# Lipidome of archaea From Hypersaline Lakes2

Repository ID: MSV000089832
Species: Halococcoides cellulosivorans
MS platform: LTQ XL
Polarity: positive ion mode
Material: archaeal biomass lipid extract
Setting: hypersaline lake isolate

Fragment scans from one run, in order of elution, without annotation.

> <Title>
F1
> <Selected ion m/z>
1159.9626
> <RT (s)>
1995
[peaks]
1159.934 / 100
1158.944 / 90

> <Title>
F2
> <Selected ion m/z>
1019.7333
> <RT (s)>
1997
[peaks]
385.349 / 100
341.308 / 99
353.300 / 81
767.486 / 76
309.223 / 69
573.415 / 65
485.388 / 65
931.572 / 57
397.265 / 55
265.099 / 47
221.255 / 46
843.562 / 42
441.277 / 42
975.905 / 40

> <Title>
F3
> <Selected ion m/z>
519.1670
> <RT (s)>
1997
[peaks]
384.471 / 100
392.926 / 78
251.771 / 18
221.131 / 17
503.514 / 16
356.077 / 14
177.132 / 13
341.411 / 13
243.253 / 13
333.880 / 12
377.817 / 12
133.170 / 12
385.432 / 12
510.590 / 11

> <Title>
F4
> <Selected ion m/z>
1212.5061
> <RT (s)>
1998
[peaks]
578.999 / 100
255.179 / 65
417.036 / 57
325.148 / 36
617.682 / 26
486.957 / 19
920.923 / 12
406.421 / 8
416.082 / 7
852.668 / 6
1195.310 / 5
486.353 / 4
1193.100 / 4
1175.206 / 3

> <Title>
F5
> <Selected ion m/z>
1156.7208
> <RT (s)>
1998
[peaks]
653.556 / 100
373.393 / 26
859.122 / 25
535.159 / 16
860.175 / 15
977.341 / 13
697.222 / 10
536.132 / 9
814.802 / 8
374.315 / 8
325.090 / 7
487.111 / 5
815.457 / 5
534.543 / 5

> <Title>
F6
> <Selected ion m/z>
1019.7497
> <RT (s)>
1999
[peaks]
767.555 / 100
385.371 / 91
353.330 / 49
309.284 / 45
397.435 / 44
265.210 / 43
341.399 / 42
975.857 / 41
843.685 / 34
931.623 / 32
529.296 / 32
485.458 / 32
976.769 / 30
932.702 / 27

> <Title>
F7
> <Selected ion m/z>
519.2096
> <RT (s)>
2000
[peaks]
384.467 / 100
392.875 / 84
251.731 / 23
221.175 / 18
229.765 / 17
356.000 / 16
385.420 / 13
333.754 / 13
377.712 / 13
503.284 / 13
177.103 / 12
497.198 / 11
243.298 / 11
341.406 / 11

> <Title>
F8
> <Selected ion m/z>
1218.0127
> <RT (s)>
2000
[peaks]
1215.981 / 100
579.032 / 25
417.060 / 15
580.179 / 12
255.149 / 11
325.012 / 11

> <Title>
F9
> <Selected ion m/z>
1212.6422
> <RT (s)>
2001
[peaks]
579.010 / 100
417.025 / 67
255.097 / 63
325.242 / 38
617.698 / 34
486.904 / 19
920.785 / 7
779.770 / 4
709.765 / 3
615.620 / 3
853.017 / 3
415.911 / 2
871.831 / 2
505.279 / 2

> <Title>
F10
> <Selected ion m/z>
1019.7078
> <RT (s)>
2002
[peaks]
767.625 / 100
385.403 / 87
341.339 / 85
353.296 / 78
529.351 / 62
265.274 / 56
397.328 / 48
485.320 / 48
975.518 / 47
931.563 / 43
661.441 / 41
617.434 / 39
737.336 / 38
573.317 / 38

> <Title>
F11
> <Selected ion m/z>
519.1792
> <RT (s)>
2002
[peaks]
392.900 / 100
355.992 / 20
251.742 / 19
377.974 / 17
503.394 / 16
385.417 / 14
243.174 / 13
207.776 / 13
177.182 / 13
341.282 / 12
199.177 / 12
273.735 / 11
333.807 / 11
265.322 / 9

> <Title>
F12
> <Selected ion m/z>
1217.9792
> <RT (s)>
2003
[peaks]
1216.025 / 100
579.124 / 19
580.152 / 11
417.021 / 9
1215.339 / 8
255.223 / 8
620.728 / 6
325.040 / 5
581.192 / 5
486.846 / 5

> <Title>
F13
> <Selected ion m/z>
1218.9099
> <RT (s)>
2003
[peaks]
1217.284 / 100

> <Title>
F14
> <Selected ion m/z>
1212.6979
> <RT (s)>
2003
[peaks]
578.954 / 100
255.096 / 50
417.056 / 45
325.148 / 38
617.782 / 22
487.000 / 15
416.275 / 9
921.277 / 6
920.476 / 5
853.442 / 4
615.765 / 3
1063.525 / 3
709.228 / 2
1188.708 / 2

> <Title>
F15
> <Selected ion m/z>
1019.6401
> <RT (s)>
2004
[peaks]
931.871 / 100
385.316 / 98
767.477 / 85
341.305 / 83
975.609 / 78
265.264 / 72
485.489 / 61
353.207 / 60
573.434 / 59
397.400 / 59
529.423 / 56
441.445 / 55
309.217 / 41
486.335 / 40

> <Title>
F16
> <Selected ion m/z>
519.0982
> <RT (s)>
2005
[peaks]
392.930 / 100
384.249 / 70
385.081 / 37
251.756 / 19
221.137 / 16
243.305 / 15
497.157 / 15
333.950 / 13
133.166 / 13
503.415 / 12
207.759 / 12
341.271 / 11
377.733 / 11
177.224 / 10

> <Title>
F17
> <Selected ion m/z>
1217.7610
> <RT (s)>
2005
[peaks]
1215.931 / 100
579.195 / 12
255.113 / 12
416.939 / 10
580.205 / 8
324.900 / 6
581.141 / 6

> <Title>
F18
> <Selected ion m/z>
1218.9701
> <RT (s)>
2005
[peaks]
1217.318 / 100

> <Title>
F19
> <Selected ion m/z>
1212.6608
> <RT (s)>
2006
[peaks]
578.982 / 100
417.025 / 65
255.147 / 53
325.101 / 52
617.830 / 32
486.955 / 18
921.286 / 8
920.490 / 6
578.289 / 5
617.116 / 5
1210.049 / 4
486.107 / 4
615.732 / 3
852.780 / 3

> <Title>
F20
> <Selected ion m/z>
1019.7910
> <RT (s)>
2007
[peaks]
385.276 / 100
767.550 / 84
341.323 / 81
975.750 / 70
353.339 / 59
931.730 / 59
441.447 / 57
265.209 / 52
573.454 / 51
485.407 / 45
309.211 / 42
397.302 / 41
529.384 / 38
617.321 / 33

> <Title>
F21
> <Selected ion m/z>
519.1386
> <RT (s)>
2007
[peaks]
392.960 / 100
221.197 / 25
503.339 / 17
243.210 / 16
385.475 / 16
229.804 / 15
355.798 / 13
133.130 / 13
265.125 / 11
377.782 / 10
177.143 / 10
341.362 / 10
333.922 / 10
273.815 / 9

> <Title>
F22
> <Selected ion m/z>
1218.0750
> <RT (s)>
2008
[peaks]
1215.970 / 100
578.920 / 6
580.068 / 6
255.140 / 5
325.062 / 4
417.094 / 4
581.258 / 3

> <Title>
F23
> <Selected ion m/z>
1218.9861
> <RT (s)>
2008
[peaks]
1216.902 / 100

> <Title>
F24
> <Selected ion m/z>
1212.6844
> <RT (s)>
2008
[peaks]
578.984 / 100
416.952 / 56
255.197 / 52
325.012 / 44
487.040 / 22
617.827 / 21
406.380 / 11
615.605 / 8
920.914 / 7
579.983 / 6
852.867 / 5
779.475 / 4
341.417 / 4
617.123 / 4

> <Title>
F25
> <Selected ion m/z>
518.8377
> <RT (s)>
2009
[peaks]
384.471 / 100
392.924 / 93
251.735 / 20
355.962 / 18
221.140 / 17
229.773 / 17
243.270 / 15
377.765 / 15
503.443 / 13
341.272 / 12
385.458 / 12
133.117 / 11
199.256 / 11
177.151 / 10

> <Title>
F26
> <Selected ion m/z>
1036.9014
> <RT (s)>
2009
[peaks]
1019.779 / 100
1020.823 / 50
1017.655 / 14
309.312 / 6
1018.681 / 6
767.550 / 5
397.331 / 5
385.386 / 5
341.334 / 5
265.161 / 5
353.264 / 4
441.298 / 4
573.367 / 4
485.360 / 4

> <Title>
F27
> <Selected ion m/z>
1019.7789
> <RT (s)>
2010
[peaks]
767.602 / 100
341.396 / 82
385.423 / 73
265.222 / 62
931.496 / 54
309.273 / 49
397.277 / 42
485.444 / 41
975.675 / 39
529.461 / 38
799.671 / 38
441.362 / 36
661.435 / 35
573.476 / 35

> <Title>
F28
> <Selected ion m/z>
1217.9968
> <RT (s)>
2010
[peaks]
1215.912 / 100
579.000 / 5
255.172 / 3
416.922 / 3
580.107 / 3
581.093 / 2
487.070 / 2

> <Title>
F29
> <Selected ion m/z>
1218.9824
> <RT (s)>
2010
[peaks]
1216.853 / 100

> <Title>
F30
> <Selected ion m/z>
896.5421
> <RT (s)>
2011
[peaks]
274.127 / 100
620.331 / 52
622.422 / 23
616.299 / 11
621.730 / 9
618.372 / 8
548.345 / 8
550.445 / 6
256.235 / 6
617.340 / 5
275.169 / 4
549.794 / 3
893.802 / 3
552.209 / 2

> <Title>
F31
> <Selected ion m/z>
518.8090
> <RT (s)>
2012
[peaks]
384.470 / 100
392.971 / 99
251.778 / 21
221.133 / 20
229.736 / 15
356.014 / 13
243.226 / 13
133.115 / 13
503.442 / 12
385.440 / 11
199.153 / 11
497.246 / 10
333.807 / 10
265.091 / 9

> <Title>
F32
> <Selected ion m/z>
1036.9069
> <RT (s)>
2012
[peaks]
1019.751 / 100
1020.772 / 58
1017.676 / 28
1018.950 / 23
385.267 / 7
341.387 / 6
397.333 / 6
309.308 / 5
353.283 / 5
767.476 / 4
265.296 / 4
529.367 / 4
441.254 / 4
485.358 / 4

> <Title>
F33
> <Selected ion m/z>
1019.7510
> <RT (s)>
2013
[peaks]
309.335 / 100
385.194 / 82
767.581 / 80
529.263 / 69
341.383 / 66
485.339 / 63
573.359 / 54
975.781 / 53
661.424 / 50
975.084 / 49
931.349 / 44
353.373 / 44
929.785 / 42
397.467 / 41

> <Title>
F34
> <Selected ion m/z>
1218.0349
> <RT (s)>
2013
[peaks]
1215.928 / 100
579.065 / 4
255.218 / 3
580.174 / 2
325.211 / 2
256.272 / 1

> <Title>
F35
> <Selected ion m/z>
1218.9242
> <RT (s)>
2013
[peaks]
1218.930 / 100
1217.111 / 94

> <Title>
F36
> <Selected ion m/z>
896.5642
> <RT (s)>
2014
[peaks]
274.109 / 100
620.282 / 54
622.359 / 30
616.341 / 12
618.408 / 11
621.472 / 8
548.294 / 7
550.300 / 6
256.187 / 5
617.404 / 4
275.149 / 3
552.423 / 2
877.659 / 2
894.694 / 2

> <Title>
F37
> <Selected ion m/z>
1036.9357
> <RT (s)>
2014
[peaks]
1019.805 / 100
1020.768 / 43
1017.772 / 42
1019.016 / 31
767.440 / 6
385.349 / 6
309.208 / 5
341.291 / 5
441.320 / 5
397.320 / 4
265.238 / 4
353.197 / 4
529.443 / 4
221.189 / 4

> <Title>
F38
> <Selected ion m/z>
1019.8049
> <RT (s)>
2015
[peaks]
385.167 / 100
767.568 / 72
309.264 / 60
353.330 / 55
931.659 / 44
573.283 / 37
397.301 / 36
975.670 / 34
265.116 / 33
441.296 / 32
617.378 / 30
661.379 / 30
485.375 / 29
705.538 / 29

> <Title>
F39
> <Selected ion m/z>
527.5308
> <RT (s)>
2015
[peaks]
518.935 / 100
519.609 / 59
518.161 / 56
392.984 / 13
520.634 / 3
511.160 / 3
384.315 / 2
422.024 / 2
273.873 / 2
295.896 / 2
377.793 / 2
393.943 / 2
385.225 / 2
509.568 / 2

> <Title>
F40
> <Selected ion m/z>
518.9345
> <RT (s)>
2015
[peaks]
392.942 / 100
251.804 / 23
221.216 / 23
243.290 / 15
356.020 / 13
377.775 / 13
133.107 / 12
503.484 / 12
385.367 / 11
177.158 / 10
207.778 / 10
199.091 / 10
295.748 / 8
309.072 / 8

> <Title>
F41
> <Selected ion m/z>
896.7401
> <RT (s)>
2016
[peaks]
274.131 / 100
620.276 / 52
622.424 / 25
616.405 / 14
548.207 / 9
618.357 / 8
621.407 / 8
550.366 / 7
256.198 / 5
617.415 / 5
275.211 / 4
552.332 / 3
549.508 / 2
623.466 / 2

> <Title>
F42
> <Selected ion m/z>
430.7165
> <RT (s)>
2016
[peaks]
311.375 / 100
362.993 / 27
412.007 / 7
294.922 / 6
226.943 / 6
382.291 / 4
324.391 / 3
413.185 / 3
356.319 / 2
384.388 / 2
383.313 / 2
366.333 / 2
364.026 / 1

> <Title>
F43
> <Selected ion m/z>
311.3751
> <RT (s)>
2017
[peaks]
109.038 / 100
97.067 / 63
68.884 / 41
83.073 / 39
67.037 / 33
132.860 / 25
108.020 / 24
99.138 / 20
275.088 / 20
151.165 / 16
92.987 / 11

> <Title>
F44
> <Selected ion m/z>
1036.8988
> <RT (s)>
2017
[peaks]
1019.686 / 100
1017.682 / 70
1020.836 / 50
1018.852 / 44
353.278 / 8
767.503 / 7
309.306 / 7
265.289 / 6
529.391 / 6
385.438 / 6
341.295 / 5
485.335 / 5
397.204 / 5
441.266 / 4

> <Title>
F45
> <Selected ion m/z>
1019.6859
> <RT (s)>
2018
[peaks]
767.516 / 100
441.441 / 73
529.358 / 70
309.226 / 62
353.341 / 62
265.240 / 54
973.649 / 51
485.408 / 51
341.179 / 49
385.450 / 47
221.108 / 36
397.378 / 35
383.212 / 34
931.040 / 34

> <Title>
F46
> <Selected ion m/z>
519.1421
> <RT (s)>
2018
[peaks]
392.946 / 100
384.430 / 94
229.775 / 15
221.102 / 14
503.400 / 13
385.445 / 12
133.044 / 11
199.251 / 11
177.079 / 10
355.812 / 9
273.796 / 9
265.191 / 9
510.537 / 8
378.037 / 7

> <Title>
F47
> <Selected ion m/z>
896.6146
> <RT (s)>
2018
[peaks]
274.147 / 100
620.294 / 53
622.381 / 25
616.374 / 15
621.514 / 11
548.169 / 10
618.369 / 8
550.301 / 6
617.469 / 6
256.163 / 5
275.222 / 4
552.303 / 2
549.249 / 1
551.534 / 1

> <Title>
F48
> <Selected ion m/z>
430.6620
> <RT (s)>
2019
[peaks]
311.338 / 100
362.948 / 24
294.945 / 7
227.011 / 6
412.039 / 6
382.329 / 5
309.348 / 3
336.331 / 3
413.225 / 3
383.378 / 2
356.238 / 2
384.406 / 2
366.329 / 2
324.364 / 2

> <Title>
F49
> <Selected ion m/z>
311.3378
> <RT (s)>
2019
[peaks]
293.274 / 100
69.088 / 67
165.012 / 34
127.122 / 27
93.084 / 26
151.178 / 26
184.134 / 22
292.314 / 18
121.039 / 10

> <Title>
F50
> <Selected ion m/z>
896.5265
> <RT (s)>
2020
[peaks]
274.113 / 100
620.383 / 54
622.451 / 24
616.395 / 16
621.568 / 13
618.246 / 9
548.254 / 8
256.182 / 5
275.214 / 5
550.350 / 5
617.312 / 5
619.402 / 3
552.533 / 3
549.361 / 2

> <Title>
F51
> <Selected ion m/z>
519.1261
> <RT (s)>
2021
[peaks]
384.475 / 100
392.975 / 96
251.812 / 22
221.169 / 15
229.743 / 13
199.250 / 11
133.039 / 9
265.165 / 9
177.087 / 9
273.847 / 9
295.718 / 8
503.394 / 8
510.269 / 8
393.950 / 8

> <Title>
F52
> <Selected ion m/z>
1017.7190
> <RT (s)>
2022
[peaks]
767.453 / 100
529.331 / 97
973.742 / 82
353.298 / 72
383.324 / 71
397.206 / 68
309.277 / 67
929.777 / 56
441.344 / 52
930.786 / 51
485.345 / 47
265.238 / 39
841.799 / 30
573.528 / 30

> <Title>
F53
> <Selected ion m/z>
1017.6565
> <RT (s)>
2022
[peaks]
973.628 / 100
929.833 / 99
265.208 / 94
309.274 / 82
617.451 / 79
397.280 / 77
767.330 / 75
441.309 / 73
353.338 / 69
485.352 / 63
383.151 / 61
339.422 / 57
337.341 / 41
886.065 / 39

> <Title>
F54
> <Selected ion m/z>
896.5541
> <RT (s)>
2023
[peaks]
274.192 / 100
620.350 / 44
622.376 / 20
616.301 / 15
621.506 / 14
548.310 / 10
618.399 / 9
619.677 / 8
617.355 / 7
256.044 / 6
550.350 / 5
275.141 / 4
552.338 / 3
549.442 / 2

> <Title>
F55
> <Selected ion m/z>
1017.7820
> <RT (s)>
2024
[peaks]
973.560 / 100
767.652 / 94
929.645 / 71
309.387 / 63
441.344 / 56
383.367 / 49
397.392 / 46
353.315 / 43
573.519 / 43
265.113 / 41
339.420 / 32
930.739 / 22
559.511 / 22
735.580 / 20

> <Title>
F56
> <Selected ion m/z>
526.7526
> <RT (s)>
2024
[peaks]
518.109 / 100
519.096 / 44
392.970 / 13
251.841 / 2
510.570 / 2
509.299 / 2
378.200 / 2
295.772 / 1
393.920 / 1
520.271 / 1
273.871 / 1

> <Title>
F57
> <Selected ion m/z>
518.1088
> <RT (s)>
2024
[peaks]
392.942 / 100
384.258 / 80
384.974 / 30
251.761 / 23
229.745 / 20
221.240 / 19
243.278 / 13
199.227 / 10
273.713 / 9
133.106 / 9
177.163 / 9
503.493 / 8
376.904 / 7
265.180 / 5

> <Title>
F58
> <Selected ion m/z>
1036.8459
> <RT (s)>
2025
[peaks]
1017.758 / 100
1019.808 / 61
1018.794 / 57
1020.716 / 18
265.297 / 5
309.305 / 5
353.296 / 5
485.441 / 5
767.654 / 5
397.324 / 5
339.360 / 5
441.317 / 4
529.315 / 4
383.337 / 4

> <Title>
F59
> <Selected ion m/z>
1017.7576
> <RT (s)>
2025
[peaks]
265.277 / 100
353.299 / 100
767.534 / 90
973.857 / 86
529.350 / 82
397.309 / 80
383.076 / 75
929.743 / 72
339.393 / 67
309.355 / 64
573.449 / 55
485.394 / 51
441.451 / 45
930.783 / 42

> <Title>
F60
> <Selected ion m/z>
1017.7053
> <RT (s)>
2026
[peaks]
767.597 / 100
974.833 / 84
339.207 / 83
973.715 / 80
309.231 / 70
929.727 / 69
383.405 / 61
665.604 / 60
485.325 / 57
265.267 / 52
529.312 / 49
885.634 / 47
768.560 / 45
841.595 / 42

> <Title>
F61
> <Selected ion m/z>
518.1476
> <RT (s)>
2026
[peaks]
384.449 / 100
392.760 / 90
393.454 / 31
229.744 / 18
243.198 / 17
273.809 / 13
199.167 / 13
133.068 / 11
503.432 / 10
177.166 / 8
376.826 / 7
474.069 / 6
265.285 / 6
353.341 / 5

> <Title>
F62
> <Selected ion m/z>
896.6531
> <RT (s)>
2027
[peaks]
274.151 / 100
620.349 / 50
622.353 / 20
616.386 / 17
621.344 / 11
618.411 / 10
548.268 / 9
619.547 / 6
617.389 / 6
550.246 / 6
256.159 / 5
275.128 / 5
552.226 / 3
549.279 / 2

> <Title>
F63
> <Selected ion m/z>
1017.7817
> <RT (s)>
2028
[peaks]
767.460 / 100
973.609 / 89
929.594 / 86
383.295 / 75
309.261 / 71
441.390 / 68
353.118 / 68
221.150 / 56
397.295 / 54
573.521 / 54
485.342 / 50
265.287 / 48
529.468 / 47
930.680 / 44

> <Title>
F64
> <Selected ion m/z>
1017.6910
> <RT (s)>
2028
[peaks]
767.573 / 100
309.365 / 86
383.371 / 80
353.380 / 75
339.275 / 69
265.172 / 68
441.334 / 64
485.304 / 61
973.681 / 60
573.433 / 57
929.851 / 51
661.445 / 47
397.289 / 42
617.440 / 41

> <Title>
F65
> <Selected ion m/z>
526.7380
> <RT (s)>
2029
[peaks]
518.179 / 100
519.114 / 24
392.973 / 11
251.869 / 2
510.319 / 2
377.455 / 2
509.563 / 1
393.953 / 1
420.884 / 1
273.830 / 1
520.412 / 1

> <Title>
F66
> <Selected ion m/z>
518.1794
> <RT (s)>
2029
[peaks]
392.930 / 100
384.430 / 89
251.765 / 27
221.198 / 19
229.764 / 16
243.252 / 12
273.799 / 11
177.080 / 8
199.217 / 8
376.889 / 8
265.282 / 7
496.114 / 7
385.406 / 7
133.076 / 7

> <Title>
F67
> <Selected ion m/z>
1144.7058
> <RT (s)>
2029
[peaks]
1064.702 / 100
902.662 / 20
982.570 / 10
723.703 / 8
901.896 / 2
1119.787 / 2
885.063 / 1
1065.656 / 1
1043.590 / 1
1141.977 / 1
722.835 / 1
1062.671 / 1
1074.768 / 1
721.477 / 1

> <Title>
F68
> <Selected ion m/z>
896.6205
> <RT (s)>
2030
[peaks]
274.130 / 100
620.284 / 53
622.330 / 21
616.324 / 16
621.346 / 15
618.341 / 11
548.304 / 9
617.421 / 8
619.603 / 7
275.116 / 7
256.136 / 6
550.294 / 4
549.338 / 3
552.421 / 2

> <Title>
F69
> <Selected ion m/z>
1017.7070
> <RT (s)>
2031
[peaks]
767.472 / 100
929.665 / 69
383.303 / 63
973.809 / 59
485.343 / 55
529.403 / 53
309.270 / 53
339.235 / 53
221.254 / 52
353.237 / 42
441.429 / 41
768.622 / 37
617.462 / 36
573.576 / 35

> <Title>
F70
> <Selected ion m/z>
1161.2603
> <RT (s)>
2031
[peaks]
1158.972 / 100
1158.332 / 31
655.463 / 9
654.460 / 8
653.631 / 7
1026.677 / 4
1141.482 / 3
1062.305 / 2
1127.994 / 2
789.194 / 2
656.108 / 2
1127.218 / 2
831.389 / 2
656.717 / 2

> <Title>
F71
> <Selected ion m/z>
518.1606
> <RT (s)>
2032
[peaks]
392.952 / 100
384.432 / 89
221.224 / 18
243.246 / 15
229.738 / 13
376.965 / 10
273.865 / 10
133.089 / 9
503.343 / 9
354.915 / 8
265.242 / 7
509.319 / 6
339.278 / 6
496.036 / 6

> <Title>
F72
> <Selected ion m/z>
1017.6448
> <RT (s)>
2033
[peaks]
767.645 / 100
973.705 / 70
383.301 / 67
929.627 / 63
441.323 / 57
573.390 / 53
339.308 / 49
768.577 / 40
309.350 / 40
485.353 / 40
397.434 / 39
221.255 / 34
353.322 / 33
265.253 / 32

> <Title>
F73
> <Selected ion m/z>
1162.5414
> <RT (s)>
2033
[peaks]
1159.997 / 100
1064.709 / 95
902.534 / 83
1065.787 / 16
1026.587 / 9
1027.662 / 7
1145.250 / 6
1024.765 / 5
1094.711 / 4
723.728 / 4
1142.361 / 4
1114.448 / 4
1092.383 / 4
656.458 / 4

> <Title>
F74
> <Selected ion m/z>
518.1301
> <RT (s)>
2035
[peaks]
384.372 / 100
392.752 / 82
393.394 / 31
229.751 / 19
221.185 / 14
243.260 / 14
273.798 / 13
377.030 / 12
199.255 / 12
133.137 / 10
265.160 / 8
354.809 / 8
503.274 / 7
496.110 / 7

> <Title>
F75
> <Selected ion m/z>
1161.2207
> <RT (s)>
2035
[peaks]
1158.968 / 100
1157.933 / 16
1026.892 / 8
655.628 / 6
654.582 / 3
1094.287 / 3
1113.446 / 3
1139.719 / 3
808.711 / 2
1025.526 / 2
979.081 / 2
1092.795 / 2
1116.822 / 2
1136.183 / 2

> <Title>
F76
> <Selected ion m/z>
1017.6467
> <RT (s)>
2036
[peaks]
767.575 / 100
339.365 / 83
309.358 / 73
383.325 / 72
973.777 / 64
353.266 / 54
397.357 / 52
929.742 / 51
617.445 / 47
485.297 / 46
221.257 / 46
441.254 / 42
529.264 / 39
911.667 / 37

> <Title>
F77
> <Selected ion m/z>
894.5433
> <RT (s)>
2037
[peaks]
274.124 / 100
616.305 / 38
620.421 / 36
618.357 / 17
619.810 / 11
548.298 / 11
617.326 / 9
256.198 / 6
550.277 / 4
275.169 / 3
549.402 / 2
621.460 / 2
875.786 / 2
552.299 / 1

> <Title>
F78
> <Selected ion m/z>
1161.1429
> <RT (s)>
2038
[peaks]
1157.878 / 100
1158.970 / 82
1026.549 / 10
654.600 / 8
1022.755 / 6
655.675 / 5
653.508 / 4
1141.882 / 4
1094.615 / 4
368.454 / 3
1008.539 / 2
1112.778 / 2
1118.994 / 2
917.582 / 2

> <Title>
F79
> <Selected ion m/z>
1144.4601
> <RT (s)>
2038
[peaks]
1064.652 / 100
902.671 / 12
723.599 / 11
982.820 / 9
1062.700 / 2
885.164 / 2
1141.979 / 2
406.490 / 1
1125.028 / 1
1119.092 / 1

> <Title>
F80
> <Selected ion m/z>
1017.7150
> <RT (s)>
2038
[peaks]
767.526 / 100
309.206 / 85
973.693 / 80
441.342 / 78
383.443 / 71
529.427 / 69
485.322 / 67
397.321 / 63
339.354 / 62
929.684 / 56
265.193 / 55
768.458 / 49
221.184 / 49
353.158 / 48

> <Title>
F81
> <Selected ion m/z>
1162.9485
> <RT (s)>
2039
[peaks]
1064.699 / 100
902.606 / 91
1065.740 / 25
1159.997 / 25
1161.256 / 16
903.611 / 15
1026.558 / 9
1144.519 / 5
1028.756 / 4
1027.729 / 3
982.726 / 2
1143.451 / 2
1069.715 / 2
1137.172 / 2

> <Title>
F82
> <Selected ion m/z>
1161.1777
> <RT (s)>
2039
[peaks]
1157.890 / 100
1158.870 / 58
1094.673 / 6
1026.947 / 5
1121.357 / 5
655.777 / 4
1090.533 / 3
1026.305 / 3
1140.880 / 2
963.151 / 2
368.222 / 2
903.834 / 2
1113.328 / 2
958.858 / 2

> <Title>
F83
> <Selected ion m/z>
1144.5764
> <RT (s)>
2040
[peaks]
1064.725 / 100
902.649 / 17
982.738 / 13
723.776 / 7
1062.486 / 3
1119.607 / 2
1142.903 / 1
1141.838 / 1

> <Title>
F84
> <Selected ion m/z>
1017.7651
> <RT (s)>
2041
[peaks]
353.118 / 100
339.256 / 85
767.680 / 81
309.170 / 81
973.847 / 79
929.635 / 77
441.291 / 74
485.473 / 70
529.476 / 65
265.139 / 64
885.522 / 60
397.316 / 53
691.234 / 52
661.426 / 48

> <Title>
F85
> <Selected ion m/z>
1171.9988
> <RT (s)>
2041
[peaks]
1169.928 / 100
1169.171 / 24
909.082 / 21

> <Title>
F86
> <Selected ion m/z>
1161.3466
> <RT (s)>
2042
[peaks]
1158.980 / 100
1026.821 / 16
902.594 / 9
1141.637 / 9
1024.490 / 7
1133.069 / 7
1127.715 / 6
949.842 / 6
1063.531 / 5
1149.396 / 5
865.872 / 4
1139.851 / 4
1105.161 / 4
1064.843 / 4

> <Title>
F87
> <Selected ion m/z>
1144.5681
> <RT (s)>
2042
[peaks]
1064.823 / 100
902.502 / 20
982.670 / 15
723.675 / 10
1064.165 / 10
1062.712 / 3
1142.073 / 3
1029.299 / 1

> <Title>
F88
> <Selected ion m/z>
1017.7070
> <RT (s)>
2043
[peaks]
973.671 / 100
309.294 / 84
929.654 / 68
767.525 / 67
383.144 / 66
339.363 / 61
353.234 / 60
485.244 / 58
573.438 / 49
441.327 / 48
397.383 / 47
529.379 / 40
265.140 / 35
559.641 / 31

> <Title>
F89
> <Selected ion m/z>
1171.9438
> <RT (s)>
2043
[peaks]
1169.971 / 100
908.061 / 20
1146.116 / 18

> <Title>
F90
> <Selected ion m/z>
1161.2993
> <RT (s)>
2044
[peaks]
1158.870 / 100
1026.865 / 33
1157.932 / 26
1134.702 / 18
1024.339 / 17
1131.606 / 15
1140.673 / 13
1113.190 / 8
1141.764 / 7
1125.864 / 7
1094.013 / 7
1145.888 / 6
654.351 / 6
1022.588 / 6

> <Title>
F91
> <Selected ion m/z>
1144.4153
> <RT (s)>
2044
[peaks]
1064.971 / 100
1064.353 / 42
982.699 / 18
902.624 / 15
723.644 / 11
1062.580 / 5
1141.931 / 2
885.202 / 2
1108.837 / 2
1047.572 / 1
1078.047 / 1
1074.005 / 1
900.866 / 1
